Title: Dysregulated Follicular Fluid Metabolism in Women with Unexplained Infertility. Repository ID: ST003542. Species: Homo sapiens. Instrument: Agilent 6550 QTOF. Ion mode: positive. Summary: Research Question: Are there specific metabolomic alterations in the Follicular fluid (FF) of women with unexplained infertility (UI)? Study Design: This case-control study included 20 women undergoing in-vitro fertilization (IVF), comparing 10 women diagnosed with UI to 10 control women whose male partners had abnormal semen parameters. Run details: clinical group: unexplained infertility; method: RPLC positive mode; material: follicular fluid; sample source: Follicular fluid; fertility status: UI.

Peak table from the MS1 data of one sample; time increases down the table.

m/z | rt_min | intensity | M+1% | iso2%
864.7885 | 11.93 | 4.0e3 | 61 | -
978.8341 | 11.93 | 3.9e3 | 62 | -
918.8325 | 11.93 | 3.4e3 | 55 | -
605.5403 | 11.93 | 2.9e3 | - | -
184.0703 | 11.99 | 1.8e4 | - | -
902.6881 | 11.99 | 1.2e4 | 57 | -
336.1101 | 11.99 | 9.7e3 | 22 | -
831.6885 | 11.99 | 7.3e3 | 54 | -
980.8490 | 11.99 | 3.4e3 | 67 | -
827.6868 | 12.05 | 1.9e4 | 66 | -
854.6870 | 12.05 | 1.4e4 | 51 | -
904.7037 | 12.05 | 9.0e3 | 53 | -
568.5602 | 12.05 | 4.7e3 | - | -
840.6872 | 12.05 | 3.4e3 | - | -
958.8636 | 12.05 | 2.6e3 | - | -
358.2226 | 12.05 | 1.7e3 | - | -
894.6828 | 12.05 | 1.3e3 | - | -
868.6668 | 12.05 | 1.3e3 | - | -
867.6563 | 12.05 | 1.2e3 | - | -
882.7177 | 12.10 | 3.0e3 | 44 | -
844.6668 | 12.10 | 1.3e3 | - | -
648.3314 | 12.10 | 1.0e3 | - | -
841.7030 | 12.18 | 7.4e3 | 56 | -
906.7177 | 12.18 | 5.1e3 | - | -
368.4188 | 12.18 | 1.7e3 | - | -
426.3133 | 12.18 | 1.2e3 | - | -
839.6815 | 12.24 | 7.7e3 | - | -
856.7030 | 12.24 | 6.1e3 | 64 | -
870.6813 | 12.24 | 1.9e3 | 69 | -
308.2896 | 12.24 | 1.2e3 | - | -
829.7009 | 12.31 | 1.6e4 | 57 | -
872.6941 | 12.31 | 1.1e3 | - | -
526.3084 | 12.31 | 9.4e2 | - | -
740.5134 | 12.39 | 1.1e3 | - | -
858.7158 | 12.44 | 1.9e3 | - | -
726.4143 | 12.44 | 1.1e3 | - | -
531.3436 | 12.52 | 1.6e3 | - | -
531.4000 | 12.57 | 1.2e4 | 36 | -
305.1676 | 12.57 | 1.7e3 | - | -
823.6539 | 12.66 | 1.2e4 | - | -
754.4427 | 12.66 | 6.5e3 | - | -
736.4179 | 12.66 | 2.9e3 | 42 | -
836.4732 | 12.66 | 2.1e3 | - | -
327.2657 | 12.66 | 2.0e3 | - | -
539.3329 | 12.66 | 1.8e3 | - | -
449.3386 | 12.66 | 1.5e3 | - | -
776.5596 | 12.66 | 1.4e3 | - | -
582.4458 | 12.66 | 1.1e3 | - | -
540.5273 | 12.70 | 1.1e4 | - | -
950.5357 | 12.70 | 4.6e3 | 64 | -
576.4574 | 12.70 | 4.1e3 | - | -
843.7167 | 12.70 | 3.7e3 | - | -
128.0596 | 12.70 | 3.1e3 | - | -
724.5196 | 12.70 | 2.3e3 | - | -
115.0519 | 12.70 | 2.1e3 | - | -
742.4423 | 12.70 | 1.8e3 | - | -
522.2992 | 12.70 | 1.8e3 | - | -
891.6017 | 12.70 | 1.6e3 | - | -
758.4596 | 12.70 | 1.5e3 | - | -
405.2210 | 12.70 | 1.5e3 | - | -
642.5560 | 12.70 | 1.5e3 | - | -
557.4330 | 12.70 | 1.5e3 | - | -
922.5050 | 12.70 | 1.4e3 | - | -
887.5904 | 12.70 | 1.3e3 | - | -
458.3555 | 12.70 | 1.2e3 | - | -
400.3360 | 12.70 | 1.1e3 | - | -
650.3809 | 12.78 | 1.2e4 | - | -
750.4322 | 12.78 | 9.9e3 | 43 | 21
850.4833 | 12.78 | 6.8e3 | 52 | -
654.3909 | 12.78 | 6.7e3 | - | -
854.4940 | 12.78 | 5.4e3 | 49 | -
893.6116 | 12.78 | 4.3e3 | - | -
738.4316 | 12.78 | 3.9e3 | 44 | 40
938.5325 | 12.78 | 2.6e3 | 63 | 50
381.3119 | 12.78 | 2.6e3 | - | -
846.4804 | 12.78 | 2.4e3 | - | -
632.3544 | 12.78 | 2.1e3 | - | -
622.3507 | 12.78 | 2.1e3 | - | -
454.2890 | 12.78 | 2.1e3 | - | -
652.3810 | 12.78 | 2.0e3 | - | -
569.5623 | 12.78 | 2.0e3 | - | -
317.2393 | 12.78 | 1.9e3 | - | -
556.3290 | 12.78 | 1.8e3 | - | -
722.4027 | 12.78 | 1.8e3 | - | -
889.6071 | 12.78 | 1.7e3 | - | -
724.4175 | 12.78 | 1.7e3 | - | -
637.3690 | 12.78 | 1.6e3 | - | -
642.3908 | 12.78 | 1.5e3 | - | -
824.4671 | 12.78 | 1.5e3 | - | -
564.3487 | 12.78 | 1.4e3 | - | -
537.3188 | 12.78 | 1.4e3 | - | -
748.5196 | 12.78 | 1.3e3 | - | -
510.3883 | 12.78 | 1.3e3 | - | -
871.6135 | 12.78 | 1.1e3 | - | -
658.4057 | 12.78 | 1.1e3 | - | -
564.4344 | 12.78 | 1.1e3 | - | -
512.4961 | 12.83 | 1.1e4 | 37 | -
554.3392 | 12.83 | 7.4e3 | 43 | -
286.1392 | 12.83 | 6.4e3 | 23 | -
350.2271 | 12.83 | 5.6e3 | 24 | -
